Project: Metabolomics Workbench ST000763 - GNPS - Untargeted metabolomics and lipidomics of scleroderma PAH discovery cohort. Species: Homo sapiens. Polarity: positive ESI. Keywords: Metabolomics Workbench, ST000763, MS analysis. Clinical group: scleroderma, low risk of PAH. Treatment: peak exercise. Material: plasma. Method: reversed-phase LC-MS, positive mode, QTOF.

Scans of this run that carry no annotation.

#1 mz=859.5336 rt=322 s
184.073 8; 313.276 5; 413.266 100; 469.331 60; 599.503 36; 772.545 37; 786.380 6; 786.411 4; 801.653 5; 859.538 56

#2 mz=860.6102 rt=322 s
184.072 1; 208.129 2; 262.251 7; 264.271 4; 301.140 2; 413.266 29; 414.267 24; 469.318 2; 469.355 4; 470.335 19; 500.458 2; 500.491 4; 502.340 1; 518.495 39; 536.502 6; 600.512 14; 743.455 2; 772.559 3; 773.547 16; 775.531 3; 778.562 1; 800.431 2; 800.484 1; 800.528 1; 802.544 7; 802.602 3; 842.598 38; 860.604 100

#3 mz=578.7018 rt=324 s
88.112 8; 88.118 9; 100.113 5; 137.070 8; 137.129 4; 279.228 11; 312.185 6; 461.405 10; 497.471 25; 525.470 100; 543.444 7; 543.475 100; 543.525 7; 560.499 42; 561.447 11; 561.485 96; 563.434 31; 578.703 35

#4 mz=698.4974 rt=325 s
119.085 7; 385.302 4; 413.338 2; 515.479 3; 519.365 3; 533.376 5; 616.466 2; 638.161 10; 639.468 1; 639.500 2; 653.409 2; 653.435 14; 653.461 10; 653.527 3; 663.456 1; 689.557 3; 695.556 3; 698.498 100

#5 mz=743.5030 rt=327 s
184.073 12; 353.364 5; 417.263 14; 461.249 4; 560.500 74; 684.493 100

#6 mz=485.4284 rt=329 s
59.063 39; 452.356 9; 468.412 1; 485.433 100

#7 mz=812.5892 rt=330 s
184.072 11; 627.519 6; 752.514 11; 754.536 100

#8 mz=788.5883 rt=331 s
184.073 13; 730.538 100; 788.587 37

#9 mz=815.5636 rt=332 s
184.072 3; 219.174 34; 233.189 18; 609.267 3; 730.526 1; 752.494 1; 756.482 1; 757.541 3; 798.539 8; 815.561 100

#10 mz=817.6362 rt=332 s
179.106 14; 184.073 11; 219.174 31; 470.229 10; 582.353 6; 632.331 4; 688.391 7; 730.532 100; 744.451 4; 800.518 28

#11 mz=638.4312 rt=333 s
88.114 30; 335.176 2; 453.124 3; 509.185 12; 565.244 9; 621.309 53; 638.432 100

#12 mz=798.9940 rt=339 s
113.132 12; 149.024 40; 167.036 5; 184.073 90; 279.160 39; 391.285 100; 391.313 8; 778.526 15; 792.564 8

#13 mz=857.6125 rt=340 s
184.073 13; 756.552 100; 857.601 49

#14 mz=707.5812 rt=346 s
184.073 19; 185.077 8; 186.078 11; 187.081 2; 689.576 1; 703.558 1; 707.582 100

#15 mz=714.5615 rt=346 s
184.073 36; 542.487 21; 573.487 5; 666.478 38; 703.572 100; 704.573 4; 714.558 27

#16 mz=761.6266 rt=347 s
184.074 24; 703.574 100; 761.625 19

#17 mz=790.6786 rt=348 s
184.073 27; 607.468 11; 703.573 100; 731.459 12; 782.568 3

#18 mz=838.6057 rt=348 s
184.074 10; 578.517 3; 780.552 100; 838.601 28

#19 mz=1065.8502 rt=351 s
184.073 35; 622.322 13; 666.498 17; 675.434 14; 675.500 24; 703.561 100; 706.549 18; 725.533 26; 725.562 65; 725.603 7; 728.494 19; 728.516 29; 744.550 11; 756.547 8; 766.540 7; 766.573 11; 767.538 48; 768.534 18; 778.499 11; 778.540 15; 779.532 30; 782.549 27; 782.574 37; 783.554 22; 804.552 33; 804.584 15; 806.569 11; 1065.838 84

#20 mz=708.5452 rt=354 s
88.114 4; 184.074 18; 185.076 5; 186.077 2; 708.545 100

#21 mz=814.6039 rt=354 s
184.074 15; 673.518 7; 755.468 6; 756.551 100

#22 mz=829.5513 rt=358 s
184.073 11; 624.502 1; 645.482 2; 646.487 12; 732.555 1; 769.477 1; 770.479 16; 771.570 2; 811.670 1; 826.902 1; 829.553 100

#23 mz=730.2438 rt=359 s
184.073 100; 185.076 16; 712.577 4

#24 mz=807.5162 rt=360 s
86.098 4; 125.001 9; 184.073 100; 185.076 41; 497.343 3; 804.993 18

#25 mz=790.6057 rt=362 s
184.074 48; 369.352 35; 404.388 13; 605.544 16; 649.520 21; 732.551 100

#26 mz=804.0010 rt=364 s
184.073 60; 185.076 8; 621.482 7; 745.472 8; 782.564 69; 783.570 100; 784.572 45

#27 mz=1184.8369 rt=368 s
184.073 8; 621.491 4; 622.481 4; 745.451 6; 745.481 8; 746.483 5; 758.573 8; 782.561 61; 783.552 10; 783.574 20; 795.582 4; 804.551 100; 805.549 40; 805.580 10; 1184.834 53

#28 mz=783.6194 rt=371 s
86.098 3; 125.000 7; 184.073 100; 185.076 42; 781.071 11

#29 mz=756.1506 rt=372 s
184.074 100; 185.077 9

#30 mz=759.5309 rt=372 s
86.098 5; 125.000 10; 184.073 100; 184.857 4; 184.961 6; 185.075 38; 496.340 3; 497.343 4; 757.149 17

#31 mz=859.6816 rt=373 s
184.073 38; 185.077 4; 758.569 100; 759.572 5

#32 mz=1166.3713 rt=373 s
184.072 7; 758.566 100; 759.570 10; 782.567 46; 808.583 9; 809.583 8

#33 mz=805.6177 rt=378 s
184.074 59; 185.079 3; 622.489 8; 746.484 8; 747.571 41; 784.586 100; 785.587 83

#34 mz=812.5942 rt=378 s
184.072 15; 185.076 5; 186.077 4; 341.304 9; 627.535 100; 629.490 6; 753.481 30

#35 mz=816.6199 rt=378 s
184.074 22; 631.557 8; 675.535 4; 758.568 100; 808.584 6

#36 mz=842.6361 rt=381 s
184.074 11; 784.584 100; 842.631 30

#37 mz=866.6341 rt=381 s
184.073 11; 606.553 6; 808.584 100; 866.633 37

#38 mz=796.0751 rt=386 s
184.074 100; 766.571 52; 784.583 8; 785.591 6

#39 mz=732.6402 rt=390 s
125.000 4; 184.073 100; 185.077 31; 714.598 9; 730.271 3

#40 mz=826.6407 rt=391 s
184.073 12; 768.588 100; 826.634 25

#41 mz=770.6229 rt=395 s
184.074 100; 185.077 21; 186.078 8; 760.581 30; 761.586 62; 762.587 63; 763.587 26

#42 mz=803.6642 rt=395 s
184.074 29; 220.185 3; 465.345 9; 563.335 2; 584.509 1; 618.564 2; 744.506 2; 745.592 11; 747.592 1; 760.589 5; 761.588 6; 785.639 2; 787.049 1; 794.578 1; 794.603 6; 795.616 3; 801.080 2; 803.658 100

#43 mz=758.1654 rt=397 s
184.073 100; 185.076 7

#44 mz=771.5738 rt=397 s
184.073 100; 185.076 16; 599.500 6; 723.489 9; 760.582 67; 761.583 4; 763.590 4

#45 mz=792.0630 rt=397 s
184.073 93; 526.321 7; 605.541 21; 606.552 100; 607.560 16; 650.521 4; 651.521 31; 732.486 4; 733.520 6; 760.577 4

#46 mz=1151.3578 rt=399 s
184.070 9; 760.578 86; 761.549 3; 761.601 7; 774.591 4; 780.585 3; 782.564 100; 783.592 4; 1151.356 58

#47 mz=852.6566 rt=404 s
184.073 18; 361.272 4; 391.280 6; 628.536 3; 750.539 3; 751.535 4; 751.559 6; 753.552 5; 769.571 3; 792.496 3; 792.609 5; 794.598 74; 796.597 3; 810.604 5; 817.648 2; 849.895 2; 852.650 100

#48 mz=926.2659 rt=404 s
184.075 12; 223.066 3; 268.987 3; 281.047 7; 283.049 5; 341.029 4; 343.003 3; 355.067 19; 356.071 10; 357.064 6; 371.098 16; 372.117 11; 373.109 3; 429.082 10; 430.097 7; 431.089 13; 445.119 13; 446.120 5; 521.149 3; 786.599 18; 810.606 67; 811.597 23; 811.640 5; 891.232 13; 891.268 5; 926.265 100

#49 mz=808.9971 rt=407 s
146.982 13; 184.073 50; 185.076 6; 186.078 3; 603.533 28; 625.514 100; 626.520 3; 749.504 87; 786.590 32; 787.596 41; 787.637 7; 788.596 49; 788.626 12; 789.605 36; 790.609 12

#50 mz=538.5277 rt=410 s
236.238 6; 252.269 6; 264.269 63; 282.281 9; 502.500 9; 520.510 100; 538.521 23

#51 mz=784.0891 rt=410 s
124.999 3; 184.073 100; 185.077 10; 781.608 3
